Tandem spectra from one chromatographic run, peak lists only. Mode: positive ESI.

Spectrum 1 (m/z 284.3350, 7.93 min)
{"productMz": [69.070, 81.070, 95.087, 105.070, 107.086, 119.086, 123.117, 133.103, 135.117, 145.101, 149.097, 157.103, 159.116, 173.131, 185.132, 187.148, 211.149, 227.178, 229.158, 257.227, 267.212, 284.331], "intensity": [2, 2, 2, 2, 3, 4, 2, 2, 7, 4, 4, 2, 3, 3, 2, 2, 2, 5, 3, 4, 5, 100]}

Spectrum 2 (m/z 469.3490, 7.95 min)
{"productMz": [95.085, 109.102, 137.061, 175.150, 187.150, 189.094, 189.164, 217.159, 233.154, 259.169, 267.066, 327.234, 405.316, 406.316, 423.327, 424.332, 433.310, 434.315, 435.317, 451.319, 452.323, 453.336], "intensity": [14, 9, 27, 10, 12, 9, 9, 9, 18, 21, 10, 8, 72, 27, 24, 12, 43, 9, 8, 100, 47, 18]}

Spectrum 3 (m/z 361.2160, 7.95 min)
{"productMz": [81.070, 86.059, 104.069, 119.086, 123.121, 127.113, 137.058, 141.118, 145.102, 163.114, 165.088, 173.129, 191.108, 193.085, 193.120, 194.086, 201.121, 203.171, 209.114, 211.092, 261.159, 302.249], "intensity": [4, 11, 6, 5, 3, 4, 9, 4, 5, 4, 4, 4, 9, 100, 5, 10, 3, 3, 4, 10, 4, 5]}

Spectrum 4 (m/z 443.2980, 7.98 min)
{"productMz": [95.087, 99.080, 135.116, 137.060, 138.064, 177.055, 179.072, 186.147, 189.087, 225.107, 275.200, 291.152, 291.164, 295.208, 327.198, 401.227, 424.287, 425.268, 426.272, 427.246, 428.255, 428.290], "intensity": [5, 5, 8, 71, 6, 24, 9, 8, 5, 7, 11, 5, 6, 5, 6, 4, 7, 100, 29, 53, 12, 6]}

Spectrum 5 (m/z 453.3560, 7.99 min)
{"productMz": [95.086, 109.103, 111.081, 163.149, 175.149, 187.148, 189.164, 201.164, 235.169, 245.155, 259.170, 285.184, 287.200, 299.201, 313.215, 389.320, 395.294, 407.331, 408.335, 423.324, 435.326, 436.329], "intensity": [12, 14, 13, 14, 11, 17, 26, 19, 14, 15, 25, 26, 30, 21, 13, 11, 20, 74, 22, 16, 100, 33]}

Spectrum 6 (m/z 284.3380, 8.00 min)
{"productMz": [105.070, 106.075, 107.086, 109.101, 119.087, 121.103, 133.102, 135.119, 145.102, 157.100, 159.118, 161.096, 171.118, 173.132, 175.148, 199.147, 201.164, 203.143, 227.179, 229.158, 257.225, 267.213], "intensity": [100, 11, 9, 11, 20, 10, 14, 17, 15, 17, 16, 13, 11, 11, 11, 10, 9, 8, 11, 10, 16, 19]}

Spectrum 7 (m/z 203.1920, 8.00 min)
{"productMz": [69.070, 81.070, 83.086, 93.071, 95.086, 97.101, 105.070, 107.086, 109.102, 119.085, 121.101, 122.105, 123.117, 133.101, 135.118, 147.117, 148.122, 149.133, 150.135, 161.134, 163.148, 175.147], "intensity": [12, 39, 6, 28, 61, 9, 38, 48, 59, 32, 100, 11, 31, 23, 47, 56, 9, 100, 10, 24, 10, 6]}

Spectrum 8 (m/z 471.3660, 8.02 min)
{"productMz": [137.060, 173.135, 175.148, 187.147, 189.164, 191.143, 201.165, 203.179, 215.179, 217.158, 235.169, 237.150, 247.168, 329.246, 351.126, 407.330, 408.333, 425.338, 435.327, 436.329, 453.334, 454.340], "intensity": [17, 13, 9, 14, 23, 10, 16, 9, 14, 9, 24, 10, 9, 15, 14, 100, 31, 15, 49, 15, 62, 24]}

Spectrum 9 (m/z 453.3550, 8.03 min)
{"productMz": [109.102, 129.055, 135.118, 137.059, 173.132, 177.055, 187.147, 189.164, 201.165, 211.133, 215.181, 229.143, 273.186, 315.159, 341.175, 379.191, 407.330, 421.237, 422.241, 435.326, 436.329, 439.358], "intensity": [8, 13, 11, 21, 9, 25, 10, 21, 15, 19, 11, 18, 13, 15, 20, 14, 13, 100, 32, 51, 13, 18]}

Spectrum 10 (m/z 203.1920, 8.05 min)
{"productMz": [69.070, 81.070, 83.086, 91.055, 93.070, 95.086, 105.072, 107.086, 109.102, 119.086, 121.102, 123.118, 133.102, 135.118, 147.118, 148.121, 149.133, 150.135, 161.133, 163.148, 175.148, 189.164], "intensity": [15, 28, 10, 8, 32, 77, 27, 56, 93, 33, 71, 31, 39, 50, 89, 14, 100, 9, 37, 14, 19, 12]}

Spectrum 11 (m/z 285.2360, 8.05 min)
{"productMz": [69.070, 81.072, 95.086, 105.070, 107.087, 119.086, 123.119, 133.102, 135.117, 145.102, 149.096, 157.103, 159.117, 161.096, 171.118, 185.132, 187.149, 199.149, 201.165, 227.179, 229.159, 267.213], "intensity": [50, 45, 50, 72, 44, 58, 46, 81, 95, 83, 52, 57, 62, 64, 49, 47, 46, 43, 72, 55, 58, 100]}

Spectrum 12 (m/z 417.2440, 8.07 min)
{"productMz": [151.076, 152.079, 155.010, 177.092, 178.095, 191.108, 205.122, 239.127, 263.239, 275.200, 276.205, 297.183, 298.185, 301.216, 335.224, 357.204, 358.207, 375.212, 385.270], "intensity": [44, 4, 7, 48, 5, 10, 4, 5, 8, 44, 9, 35, 6, 6, 5, 100, 24, 4, 6]}

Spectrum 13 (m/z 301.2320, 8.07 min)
{"productMz": [95.086, 107.084, 109.102, 119.086, 121.102, 123.117, 133.102, 135.118, 137.061, 149.133, 159.118, 163.149, 189.165, 190.168, 205.087, 205.122, 215.180, 217.121, 219.138, 231.139, 245.155, 283.204], "intensity": [7, 4, 5, 5, 5, 5, 4, 7, 100, 5, 4, 4, 17, 5, 6, 6, 12, 4, 7, 5, 5, 7]}

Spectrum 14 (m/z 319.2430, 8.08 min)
{"productMz": [107.086, 109.101, 119.087, 123.117, 133.102, 135.119, 145.102, 149.133, 151.113, 175.149, 189.165, 191.107, 201.162, 205.123, 215.180, 217.124, 219.137, 233.157, 245.155, 257.224, 301.217, 302.217], "intensity": [23, 31, 34, 26, 29, 35, 21, 20, 23, 23, 83, 29, 24, 31, 45, 20, 25, 21, 31, 21, 100, 25]}

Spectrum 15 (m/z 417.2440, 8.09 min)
{"productMz": [151.076, 152.080, 155.012, 177.092, 178.094, 191.107, 263.237, 275.200, 276.205, 297.183, 298.186, 335.222, 357.204, 358.207, 359.211], "intensity": [46, 5, 4, 48, 6, 9, 4, 41, 10, 30, 6, 5, 100, 24, 3]}

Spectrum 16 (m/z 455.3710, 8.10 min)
{"productMz": [95.086, 109.102, 135.118, 137.061, 151.076, 165.091, 177.092, 189.164, 201.165, 203.179, 207.174, 235.169, 261.184, 275.203, 289.217, 315.232, 357.204, 409.345, 417.224, 437.341, 438.342, 439.246], "intensity": [40, 24, 28, 57, 41, 100, 56, 46, 25, 29, 19, 28, 52, 30, 34, 27, 20, 59, 98, 99, 30, 28]}

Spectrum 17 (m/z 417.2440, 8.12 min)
{"productMz": [151.076, 152.080, 155.011, 177.092, 178.095, 191.107, 275.201, 276.205, 297.183, 298.186, 335.222, 357.204, 358.207], "intensity": [43, 5, 4, 45, 5, 9, 38, 9, 29, 7, 4, 100, 22]}

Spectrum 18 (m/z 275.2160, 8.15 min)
{"productMz": [95.084, 99.082, 107.087, 109.103, 119.086, 121.102, 125.094, 135.117, 137.061, 145.065, 147.118, 149.023, 149.137, 151.075, 154.903, 157.100, 177.091, 177.922, 178.097, 191.107, 195.930, 201.045], "intensity": [15, 8, 7, 22, 7, 17, 8, 16, 36, 11, 10, 36, 9, 17, 13, 7, 100, 20, 9, 31, 72, 9]}

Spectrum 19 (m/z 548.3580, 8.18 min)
{"productMz": [125.096, 215.107, 257.154, 471.353, 472.309, 472.813, 481.315, 481.813, 490.326, 491.282, 507.305, 509.298, 509.318, 533.301], "intensity": [13, 22, 22, 24, 100, 67, 91, 30, 31, 14, 21, 54, 19, 13]}

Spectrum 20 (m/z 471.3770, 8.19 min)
{"productMz": [189.164, 191.180, 217.159, 235.170, 263.165, 317.212, 407.331, 425.342, 453.336], "intensity": [53, 30, 44, 100, 62, 73, 53, 70, 61]}

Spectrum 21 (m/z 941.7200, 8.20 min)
{"productMz": [471.360, 471.535, 471.965, 472.354, 472.950, 473.354], "intensity": [100, 3, 1, 56, 1, 11]}

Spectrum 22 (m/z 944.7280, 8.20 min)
{"productMz": [471.347, 471.412, 472.351, 472.417, 473.354, 473.420, 474.356, 475.359], "intensity": [53, 2, 100, 3, 66, 3, 13, 1]}

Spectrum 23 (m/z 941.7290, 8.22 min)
{"productMz": [471.362, 471.456, 471.535, 471.970, 472.357, 472.956, 473.354], "intensity": [100, 1, 3, 1, 64, 1, 14]}

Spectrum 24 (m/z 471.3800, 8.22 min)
{"productMz": [135.118, 175.149, 177.165, 189.165, 191.180, 217.159, 235.170, 263.165, 317.212, 407.331, 425.342, 426.345, 453.337], "intensity": [20, 23, 22, 54, 29, 39, 100, 60, 68, 53, 70, 22, 59]}

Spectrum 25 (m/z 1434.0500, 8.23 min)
{"productMz": [493.329, 493.394, 494.332, 495.333, 963.668, 963.759, 964.671, 964.765, 965.674, 966.677], "intensity": [61, 2, 20, 3, 100, 3, 65, 1, 22, 4]}

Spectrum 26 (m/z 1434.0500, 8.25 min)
{"productMz": [471.346, 493.329, 493.392, 494.333, 495.336, 963.669, 964.671, 965.673, 966.679], "intensity": [1, 88, 1, 26, 4, 100, 65, 20, 4]}

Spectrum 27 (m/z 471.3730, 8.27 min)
{"productMz": [95.086, 175.149, 177.164, 189.165, 191.180, 217.160, 235.170, 236.173, 245.154, 263.165, 317.212, 407.331, 425.342, 426.346, 435.326, 453.337, 454.339], "intensity": [6, 17, 6, 21, 22, 18, 100, 17, 6, 10, 13, 11, 16, 5, 8, 22, 8]}

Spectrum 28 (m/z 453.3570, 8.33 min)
{"productMz": [81.071, 95.087, 109.102, 119.087, 123.116, 137.061, 175.149, 177.057, 189.165, 217.161, 219.176, 231.175, 235.171, 259.168, 371.163, 389.320, 407.330, 408.336, 413.268, 435.325, 436.329, 437.337], "intensity": [12, 13, 15, 14, 17, 58, 18, 12, 24, 32, 12, 15, 26, 16, 18, 22, 52, 20, 15, 100, 24, 13]}

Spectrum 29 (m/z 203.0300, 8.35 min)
{"productMz": [69.069, 81.070, 93.070, 95.086, 105.072, 107.086, 109.102, 119.088, 121.102, 122.106, 123.117, 124.963, 133.102, 135.117, 147.044, 147.118, 148.123, 149.133, 161.133, 163.147, 175.039, 175.149], "intensity": [12, 45, 35, 79, 28, 81, 84, 52, 100, 16, 19, 10, 46, 41, 49, 95, 12, 91, 35, 11, 30, 18]}

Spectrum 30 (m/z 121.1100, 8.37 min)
{"productMz": [66.033, 67.053, 77.039, 79.055, 80.055, 81.070, 82.052, 82.076, 83.062, 91.055, 92.057, 93.071, 94.074, 95.086, 103.055, 103.988, 105.070, 106.075, 106.086, 117.070, 118.070, 119.086], "intensity": [2, 9, 18, 29, 3, 13, 3, 2, 2, 20, 2, 100, 6, 9, 12, 2, 80, 11, 4, 2, 9, 18]}

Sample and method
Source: Camellia sinensis
Material: green tea
Title: Interlaboratory Comparison of Untargeted Mass Spectrometry Data Uncovers Underlying Causes for Variability
